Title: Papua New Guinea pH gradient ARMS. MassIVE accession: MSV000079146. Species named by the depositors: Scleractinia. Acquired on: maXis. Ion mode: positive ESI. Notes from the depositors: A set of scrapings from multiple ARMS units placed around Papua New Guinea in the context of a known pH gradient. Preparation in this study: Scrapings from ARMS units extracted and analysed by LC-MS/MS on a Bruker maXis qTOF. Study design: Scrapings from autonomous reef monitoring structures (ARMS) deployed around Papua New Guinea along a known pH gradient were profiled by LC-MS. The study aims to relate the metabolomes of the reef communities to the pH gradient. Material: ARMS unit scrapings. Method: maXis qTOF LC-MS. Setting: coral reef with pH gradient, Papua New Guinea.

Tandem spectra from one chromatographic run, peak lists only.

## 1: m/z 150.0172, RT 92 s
86.954 24
104.012 31
106.004 16
126.996 19
128.014 25
129.023 18
134.097 21
135.104 100
136.110 25
150.013 24

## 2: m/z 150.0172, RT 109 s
102.012 18
106.004 11
112.957 14
115.970 14
129.020 15
131.998 16
134.096 14
134.893 8
135.104 100
136.103 14

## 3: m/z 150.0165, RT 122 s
88.964 33
98.972 43
104.010 72
106.908 63
110.004 52
128.023 49
135.100 100
136.103 59

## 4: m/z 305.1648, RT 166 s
143.880 71
176.955 74
180.903 78
191.893 89
198.915 74
232.880 88
236.925 100
237.879 71
263.107 71
294.048 69

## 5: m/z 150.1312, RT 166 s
96.996 14
108.084 10
119.072 12
120.079 10
121.092 11
122.090 13
134.096 41
135.102 100
135.129 15
136.107 21

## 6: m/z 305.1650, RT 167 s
134.947 57
170.059 86
206.929 68
210.882 100
259.117 78
260.882 54
261.129 70
263.906 70
267.178 57
302.936 55

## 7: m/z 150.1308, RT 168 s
91.053 13
107.073 10
110.973 15
116.930 13
117.059 12
120.078 18
132.084 12
134.095 57
134.949 12
135.102 100

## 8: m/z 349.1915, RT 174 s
137.047 87
148.898 87
172.042 82
191.004 88
197.042 97
216.921 99
234.942 90
248.992 97
270.072 82
302.923 100

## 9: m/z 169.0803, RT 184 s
114.042 19
115.053 100
116.055 47
116.925 27
129.055 22
134.941 40
136.910 22
141.052 30
142.064 34
167.055 28

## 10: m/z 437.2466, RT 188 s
129.021 78
177.091 88
183.027 85
258.921 96
264.980 82
301.072 100
327.237 81
390.869 79
423.017 78
435.133 94

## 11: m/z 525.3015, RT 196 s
165.089 91
189.040 83
224.023 69
227.088 75
228.080 100
267.937 92
355.441 71
368.110 71
378.825 69
459.729 80

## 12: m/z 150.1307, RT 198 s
106.966 14
108.997 12
118.061 14
119.070 15
120.079 23
121.083 12
130.067 15
134.095 54
135.103 100
136.105 25

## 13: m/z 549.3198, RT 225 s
143.117 9
241.097 11
245.162 100
246.163 28
273.155 21
364.897 11
434.234 13
445.346 11
451.499 10
452.264 10

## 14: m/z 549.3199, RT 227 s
160.110 11
207.075 12
211.139 15
245.163 100
273.158 23
342.060 15
358.968 13
392.877 14
435.402 18
549.312 55

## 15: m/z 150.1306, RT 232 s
104.048 10
106.066 19
107.071 11
108.905 9
120.086 11
122.987 10
134.095 59
135.103 100
136.104 16
150.127 18

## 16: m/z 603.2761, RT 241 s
176.961 7
209.083 11
213.071 12
233.081 7
252.958 7
270.975 5
313.124 100
314.131 28
399.378 5
589.228 7

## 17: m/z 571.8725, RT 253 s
134.094 69
285.118 12
297.138 13
331.200 100
332.205 20
351.223 16
444.280 18
465.473 14
487.800 25
548.344 17

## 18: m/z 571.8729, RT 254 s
134.095 48
170.117 17
247.185 18
265.161 12
295.076 12
303.196 11
331.197 100
334.262 11
548.364 15
549.348 12

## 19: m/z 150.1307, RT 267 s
91.064 10
107.073 10
118.068 12
120.081 32
121.080 8
134.096 68
135.102 100
136.105 17
137.116 10
148.115 11

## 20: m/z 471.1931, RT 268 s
195.063 28
213.070 20
281.101 100
282.101 55
287.910 24
299.109 59
316.100 32
367.132 33
368.136 21
385.145 55

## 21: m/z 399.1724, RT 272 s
127.034 10
195.062 28
209.077 57
210.078 10
213.073 59
214.080 10
295.113 100
296.122 19
299.109 46
301.110 10

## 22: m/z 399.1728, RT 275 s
101.056 17
196.061 26
206.195 17
209.080 100
213.073 69
291.091 17
295.116 92
299.109 31
339.095 18
399.168 22

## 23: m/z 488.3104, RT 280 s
158.078 11
173.096 9
412.282 11
413.266 56
414.269 27
452.267 10
470.292 100
471.289 21
472.284 12
474.254 9

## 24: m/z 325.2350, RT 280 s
127.111 14
181.089 24
194.096 78
195.099 33
196.111 27
197.092 16
209.080 14
224.107 100
225.109 31
290.122 17

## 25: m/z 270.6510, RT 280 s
95.085 44
105.072 54
107.084 100
149.133 46
159.116 57
173.133 48
206.112 57
213.129 52
244.131 86
253.134 55

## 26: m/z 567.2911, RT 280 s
109.065 91
185.082 94
239.174 91
251.139 99
407.189 90
426.768 100
457.241 84
488.289 91
512.245 97
515.286 91

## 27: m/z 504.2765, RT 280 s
170.046 30
175.108 32
319.244 30
408.793 32
420.260 30
446.163 29
478.279 33
486.256 100
487.256 55
496.260 40

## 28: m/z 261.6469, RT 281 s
93.069 86
138.084 90
143.084 86
206.103 94
217.121 92
222.142 98
227.177 83
238.943 98
241.005 100
253.212 100

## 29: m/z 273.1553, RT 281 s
95.084 49
105.068 79
107.086 74
113.986 47
149.129 48
235.120 60
244.133 100
253.135 46
265.114 46
271.187 45

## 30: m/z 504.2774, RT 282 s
122.062 95
185.093 78
251.963 72
279.098 100
335.177 72
405.031 85
461.041 80
486.246 88
488.756 72
502.469 72

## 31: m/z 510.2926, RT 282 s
276.210 72
356.181 87
362.174 77
395.234 69
448.795 69
454.212 69
468.816 77
474.263 86
493.250 100
507.257 69

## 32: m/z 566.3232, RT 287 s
98.978 8
104.106 53
137.062 8
184.072 100
185.076 12
186.072 7
193.081 7
277.184 10
351.223 8
534.290 14

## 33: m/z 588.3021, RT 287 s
104.107 42
226.948 15
260.211 15
279.118 15
405.233 18
458.859 17
478.866 16
529.216 100
530.217 18
536.359 17

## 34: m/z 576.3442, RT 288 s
95.009 21
104.105 47
107.975 20
137.087 20
184.072 100
215.055 18
496.857 18
506.038 18
517.247 19
558.309 23

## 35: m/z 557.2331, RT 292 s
104.103 33
184.072 47
195.063 34
281.098 79
281.153 33
292.889 30
299.106 52
367.137 69
453.173 100
471.189 52

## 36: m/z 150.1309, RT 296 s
71.085 6
94.078 7
116.928 6
120.078 16
124.011 7
132.079 5
134.095 47
135.103 100
136.109 15
150.127 37

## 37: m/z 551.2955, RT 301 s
104.105 71
158.972 37
199.042 43
222.943 37
277.203 42
426.192 41
453.215 40
485.193 65
518.339 47
549.258 100

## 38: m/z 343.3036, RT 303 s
109.101 19
123.113 8
179.014 9
183.175 23
184.922 10
227.089 9
240.197 9
240.231 100
241.239 16
269.160 8

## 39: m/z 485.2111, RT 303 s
195.063 39
209.078 79
213.073 68
236.148 26
281.103 44
295.115 100
299.112 88
381.150 72
382.152 24
385.142 58

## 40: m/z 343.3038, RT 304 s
100.990 18
136.929 16
180.027 18
188.928 19
199.050 17
205.030 20
215.137 18
240.233 100
241.236 23
246.983 17

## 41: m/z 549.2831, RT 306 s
146.121 71
185.066 85
301.151 76
387.226 75
426.952 75
440.125 82
442.173 89
450.997 79
489.362 85
547.235 100

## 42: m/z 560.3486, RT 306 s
104.103 16
176.995 8
184.073 100
232.034 7
381.731 10
422.988 9
437.427 10
446.817 8
464.974 8
542.324 9

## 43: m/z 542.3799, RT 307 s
236.149 58
327.099 27
369.183 28
424.479 31
451.482 28
460.991 28
506.339 39
524.353 100
525.359 80
525.412 28

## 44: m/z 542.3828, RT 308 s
113.094 21
218.136 44
236.150 100
307.226 22
437.278 22
466.190 22
524.355 90
525.362 79
526.360 25
542.378 76

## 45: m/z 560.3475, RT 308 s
104.107 51
173.090 14
184.072 100
185.078 13
246.892 13
382.440 14
432.273 13
499.239 36
543.321 17
558.351 15

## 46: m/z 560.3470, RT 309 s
104.105 38
105.105 6
184.073 100
220.938 6
258.113 7
477.273 7
489.195 6
499.256 9
518.307 7
542.320 6

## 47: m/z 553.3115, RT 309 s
194.932 45
288.917 63
292.048 48
300.920 52
312.917 46
387.136 51
484.229 81
485.184 45
551.282 100
551.326 50

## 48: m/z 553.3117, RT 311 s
104.103 96
161.056 88
201.037 100
220.134 76
320.111 82
331.089 90
333.909 79
363.982 81
390.235 79
453.175 91

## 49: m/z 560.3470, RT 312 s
104.106 27
184.072 100
185.073 15
267.082 14
360.917 7
498.228 7
542.316 13
543.328 7
557.229 7
557.245 9

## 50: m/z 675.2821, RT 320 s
200.953 97
211.052 100
396.842 90
415.232 93
455.841 97
484.830 93
603.772 97
658.273 86
663.773 98
673.432 93

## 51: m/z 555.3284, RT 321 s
107.962 44
134.999 32
201.122 38
214.058 38
403.970 38
438.207 37
538.367 100
539.376 55
540.363 44
553.294 78

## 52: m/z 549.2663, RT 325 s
105.054 15
155.068 100
156.070 15
173.080 36
205.116 20
277.176 17
335.206 15
352.229 16
357.658 18
414.842 16

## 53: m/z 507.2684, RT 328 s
107.968 84
183.100 95
184.070 100
195.093 92
239.139 97
255.146 100
264.087 97
332.953 84
359.217 73
416.838 85

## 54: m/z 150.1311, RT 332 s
89.939 6
116.060 7
117.068 7
118.060 6
120.078 30
121.086 8
134.095 62
135.103 100
136.106 24
150.128 10

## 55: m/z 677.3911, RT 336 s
121.099 19
123.117 34
135.119 15
149.133 15
151.108 14
243.209 34
261.222 100
262.223 22
335.258 44
353.267 55

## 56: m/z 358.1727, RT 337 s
147.030 31
156.035 100
185.033 27
200.044 28
201.006 24
228.053 44
237.066 80
277.139 54
293.054 50
339.202 23

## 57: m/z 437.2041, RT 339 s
143.096 46
187.080 100
240.909 47
241.923 59
259.238 54
291.164 48
303.121 73
333.168 46
355.966 59
435.249 47

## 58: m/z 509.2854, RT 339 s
160.075 96
165.084 84
185.038 85
289.137 81
292.354 96
307.931 84
314.888 94
320.924 100
393.906 85
507.278 84

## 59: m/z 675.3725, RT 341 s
135.115 21
149.128 29
163.060 21
243.206 25
244.216 22
261.220 100
262.222 48
353.263 43
354.279 23
437.184 35

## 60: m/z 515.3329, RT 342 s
121.100 14
135.116 15
147.115 24
149.132 14
161.134 14
184.071 100
243.209 29
261.218 52
262.225 14
335.256 17
